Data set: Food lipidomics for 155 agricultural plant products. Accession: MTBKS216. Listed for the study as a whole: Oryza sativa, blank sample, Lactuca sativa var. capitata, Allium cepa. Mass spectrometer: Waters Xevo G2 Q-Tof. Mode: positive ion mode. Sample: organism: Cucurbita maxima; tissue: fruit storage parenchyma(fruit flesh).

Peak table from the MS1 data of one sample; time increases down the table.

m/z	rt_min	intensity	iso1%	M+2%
147.928	13.48	6.7e2	-	-
190.960	13.50	1.0e3	-	-
194.123	13.50	2.6e2	-	-
118.091	13.51	3.2e2	-	-
171.152	13.52	3.2e2	-	-
182.994	13.52	2.5e2	-	-
105.957	13.53	4.3e2	-	-
182.983	13.53	2.6e2	-	-
688.479	13.54	2.8e2	-	-
258.117	13.54	2.6e2	-	-
155.980	13.55	3.0e2	-	-
145.989	13.56	2.5e2	-	-
170.131	13.56	5.9e2	-	-
215.023	13.58	2.7e2	-	-
197.000	13.58	5.6e2	-	-
155.973	13.62	3.5e2	-	-
105.952	13.62	4.9e2	-	-
190.959	13.64	7.3e2	-	-
197.041	13.64	4.7e2	-	-
712.479	13.64	2.8e2	-	-
147.932	13.64	9.5e2	-	-
188.959	13.64	8.5e2	-	-
170.127	13.64	5.8e2	-	-
129.102	13.64	3.7e2	-	-
207.163	13.64	2.5e2	-	-
197.004	13.65	7.1e2	-	-
149.935	13.67	1.0e3	-	-
688.496	13.68	3.2e2	-	-
145.981	13.68	2.5e2	-	-
241.208	13.68	2.5e2	-	-
171.151	13.68	6.4e2	-	-
170.126	13.69	6.2e2	-	-
182.984	13.69	2.9e2	-	-
182.989	13.70	4.4e2	-	-
197.004	13.72	7.0e2	-	-
190.959	13.72	8.0e2	-	-
207.164	13.73	2.4e2	-	-
188.963	13.74	8.9e2	-	-
170.131	13.75	5.7e2	-	-
196.999	13.75	7.3e2	-	-
